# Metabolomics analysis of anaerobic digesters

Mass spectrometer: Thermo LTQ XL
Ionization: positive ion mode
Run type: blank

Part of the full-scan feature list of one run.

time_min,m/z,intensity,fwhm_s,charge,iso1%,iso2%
16.42,286.106,1.1e4,29,-,-,-
16.42,123.089,9.3e3,24,-,-,-
16.43,200.012,1.1e4,9,-,-,-
16.43,81.520,1.1e4,21,-,-,-
16.43,301.984,6.4e3,9,-,-,-
16.46,143.994,1.0e4,8,-,-,-
16.48,98.975,2.3e4,12,-,-,-
16.48,114.091,1.5e4,24,-,-,-
16.48,237.944,6.9e3,8,-,-,-
16.49,166.114,1.2e4,22,-,-,-
16.49,164.096,9.4e3,21,-,-,-
16.49,503.375,6.6e3,6,-,-,-
16.51,218.033,3.6e5,71,-,-,-
16.51,287.116,7.8e4,20,-,-,-
16.51,200.019,3.9e4,7,-,-,-
16.51,117.113,2.0e4,23,-,-,-
16.51,208.990,1.7e4,13,-,-,-
16.51,286.108,1.3e4,12,-,-,-
16.51,257.967,1.2e4,8,-,-,-
16.51,150.094,1.2e4,24,-,-,-
16.51,98.000,1.0e4,22,-,-,-
16.51,157.998,1.0e4,8,-,-,-
16.51,546.399,9.5e3,7,-,-,-
16.51,223.009,8.9e3,19,-,-,-
16.51,218.974,8.0e3,16,-,-,-
16.51,185.021,7.4e3,11,-,-,-
16.52,158.984,1.8e4,10,-,-,-
16.52,267.172,1.5e4,39,-,-,-
16.52,200.006,6.8e3,9,-,-,-
16.54,146.093,1.8e4,8,-,-,-
16.54,232.929,8.6e3,17,-,-,-
16.54,207.159,8.1e3,20,-,-,-
16.55,158.996,3.0e5,10,-,-,-
16.55,165.109,2.0e5,14,-,-,-
16.55,118.086,2.6e4,12,-,-,-
16.55,225.002,1.3e4,23,-,-,-
16.55,66.148,9.6e3,46,-,-,-
16.55,200.105,8.4e3,45,-,-,-
16.55,172.907,7.9e3,12,-,-,-
16.55,228.001,7.8e3,8,-,-,-
16.57,206.991,2.7e4,64,-,-,-
16.57,419.276,1.9e4,37,-,-,-
16.57,480.279,1.6e4,9,-,-,-
16.57,306.263,9.3e3,20,-,-,-
16.57,507.327,8.8e3,15,-,-,-
16.57,268.101,8.5e3,10,-,-,-
16.58,199.941,8.8e3,27,-,-,-
16.58,261.047,6.6e3,20,-,-,-
16.60,139.990,9.4e3,24,-,-,-
16.61,146.093,1.6e4,8,-,-,-
16.61,358.367,1.2e4,15,-,-,-
16.61,325.073,1.2e4,6,-,-,-
16.63,164.106,5.4e4,13,-,-,-
16.63,118.086,2.5e4,10,-,-,-
16.63,149.117,7.6e3,9,-,-,-
16.64,158.996,2.5e5,28,-,-,-
16.64,177.006,9.4e3,7,-,-,-
16.64,257.976,6.0e3,8,-,-,-
16.64,200.996,5.1e3,9,-,-,-
16.66,165.109,1.6e5,6,-,-,-
16.66,243.287,1.1e4,50,-,-,-
16.66,503.376,7.4e3,4,-,-,-
16.66,415.324,6.6e3,7,-,-,-
16.69,158.154,7.1e3,9,-,-,-
16.70,98.965,6.9e3,5,-,-,-
16.72,287.116,9.1e4,56,-,-,-
16.72,98.975,2.4e4,5,-,-,-
16.72,178.125,2.1e4,18,-,-,-
16.72,146.094,1.5e4,10,-,-,-
16.72,117.113,1.0e4,7,-,-,-
16.72,232.929,9.7e3,8,-,-,-
16.72,302.305,8.3e3,16,-,-,-
16.73,286.119,2.4e4,8,-,-,-
16.73,255.989,1.5e4,16,-,-,-
16.73,391.284,1.4e4,28,-,-,-
16.73,298.994,1.3e4,7,-,-,-
16.73,228.493,9.2e3,5,-,-,-
16.73,436.254,8.8e3,19,-,-,-
16.75,325.072,1.5e4,20,-,-,-
16.75,204.141,9.4e3,23,-,-,-
16.75,163.132,9.4e3,24,-,-,-
16.75,166.116,7.5e3,4,-,-,-
16.76,81.987,3.7e4,9,-,-,-
16.78,112.895,2.5e4,30,-,-,-
16.78,124.086,1.1e4,31,-,-,-
16.78,90.525,8.8e3,6,-,-,-
16.78,391.224,8.2e3,9,-,-,-
16.78,200.033,7.4e3,11,-,-,-
16.78,182.992,7.4e3,7,-,-,-
16.78,227.001,6.3e3,12,-,-,-
16.79,256.951,1.8e4,21,-,-,-
16.79,288.117,1.6e4,13,-,-,-
16.79,153.090,6.9e3,4,-,-,-
16.79,139.968,6.7e3,7,-,-,-
16.79,372.347,6.6e3,5,-,-,-
16.81,74.096,1.6e5,159,-,-,-
16.81,124.095,1.8e4,11,-,-,-
16.82,207.159,1.0e4,6,-,-,-
16.82,330.336,9.0e3,24,-,-,-
16.82,237.944,5.6e3,6,-,-,-
16.84,81.987,4.5e4,13,-,-,-
16.84,83.060,9.2e3,18,-,-,-
16.84,199.180,7.8e3,4,-,-,-
16.85,98.975,2.2e4,14,-,-,-
16.85,222.004,8.6e3,12,-,-,-
16.85,172.907,8.3e3,8,-,-,-
16.85,503.376,7.5e3,7,-,-,-
16.86,326.067,1.3e4,12,-,-,-
16.86,131.162,1.1e4,26,-,-,-
16.86,183.975,8.9e3,15,-,-,-
16.88,242.087,1.4e4,15,-,-,-
16.88,164.098,1.2e4,12,-,-,-
16.88,524.305,1.1e4,17,-,-,-
16.88,321.131,9.8e3,16,-,-,-
16.88,201.020,7.5e3,4,-,-,-
16.89,414.321,2.3e4,67,-,-,-
16.89,114.893,1.2e4,9,-,-,-
16.89,81.520,8.9e3,10,-,-,-
16.91,146.093,1.7e4,11,-,-,-
16.91,139.989,1.1e4,14,-,-,-
16.91,183.061,7.9e3,12,-,-,-
16.91,153.090,7.7e3,5,-,-,-
16.91,172.152,6.5e3,8,-,-,-
16.92,101.071,6.4e4,157,-,-,-
16.92,164.107,4.7e4,8,-,-,-
16.92,218.996,2.7e4,11,-,-,-
16.92,114.091,1.7e4,43,-,-,-
16.92,158.986,1.6e4,12,-,-,-
16.92,104.107,1.3e4,41,-,-,-
16.92,298.994,1.0e4,41,-,-,-
16.92,200.041,9.7e3,10,-,-,-
16.94,204.994,5.4e4,69,-,-,-
16.94,223.005,2.0e4,12,-,-,-
16.94,146.094,1.7e4,12,-,-,-
16.94,406.202,1.3e4,28,-,-,-
16.94,60.057,1.2e4,14,-,-,-
16.94,82.970,1.0e4,33,-,-,-
16.94,268.103,1.0e4,15,-,-,-
16.94,182.947,7.9e3,7,-,-,-
16.95,98.975,2.3e4,22,-,-,-
16.97,391.225,9.2e3,4,-,-,-
16.98,274.273,8.7e3,23,-,-,-
16.98,177.007,7.3e3,7,-,-,-
17.00,164.107,6.4e4,21,-,-,-
17.00,220.021,2.1e4,40,-,-,-
17.00,193.143,1.2e4,12,-,-,-
17.00,200.031,1.1e4,11,-,-,-
17.00,459.350,6.5e3,9,-,-,-
17.01,208.990,1.7e4,48,-,-,-
17.01,277.104,1.5e4,29,-,-,-
17.01,104.107,8.4e3,6,-,-,-
17.01,166.966,6.1e3,8,-,-,-
17.03,197.955,1.1e4,42,-,-,-
17.03,257.968,5.6e3,10,-,-,-
17.04,164.113,5.8e4,26,-,-,-
17.04,325.072,1.5e4,12,-,-,-
17.04,164.079,1.2e4,14,-,-,-
17.04,267.172,9.8e3,8,-,-,-
17.06,163.968,6.4e4,130,-,-,-
17.06,165.965,3.0e4,94,-,-,-
17.06,120.966,2.4e4,12,-,-,-
17.06,268.097,2.2e4,12,-,-,-
17.06,419.276,1.4e4,49,-,-,-
17.06,82.970,9.5e3,9,-,-,-
17.06,149.117,5.5e3,8,-,-,-
17.07,66.148,1.1e4,37,-,-,-
17.07,200.014,8.6e3,8,-,-,-
17.07,288.117,8.4e3,12,-,-,-
17.09,200.018,2.0e4,16,-,-,-
17.09,166.113,1.4e4,42,-,-,-
17.09,164.140,1.1e4,22,-,-,-
17.09,277.477,9.6e3,11,-,-,-
17.09,204.141,8.9e3,15,-,-,-
17.09,158.981,8.5e3,10,-,-,-
17.09,100.112,6.7e3,11,-,-,-
17.10,167.964,2.0e4,18,-,-,-
17.10,200.028,1.9e4,22,-,-,-
17.10,326.067,1.3e4,21,-,-,-
17.10,164.079,1.3e4,22,-,-,-
17.10,159.999,1.2e4,30,-,-,-
17.10,139.990,9.7e3,36,-,-,-
17.10,232.929,8.0e3,5,-,-,-
17.12,150.094,9.8e3,30,-,-,-
17.12,199.180,9.5e3,21,-,-,-
17.12,218.974,7.9e3,10,-,-,-
17.12,237.944,7.3e3,6,-,-,-
17.12,69.044,5.9e3,5,-,-,-
17.13,114.892,1.3e4,21,-,-,-
17.13,191.022,1.1e4,54,-,-,-
17.13,219.498,9.0e3,7,-,-,-
17.13,98.000,8.5e3,14,-,-,-
17.13,157.998,6.3e3,6,-,-,-
17.15,112.895,2.4e4,4,-,-,-
17.15,118.086,2.3e4,4,-,-,-
17.15,218.996,1.9e4,11,-,-,-
17.15,81.520,1.0e4,9,-,-,-
17.15,83.060,8.0e3,17,-,-,-
17.15,131.162,7.3e3,8,-,-,-
17.15,77.004,5.6e3,5,-,-,-
17.16,225.002,1.2e4,14,-,-,-
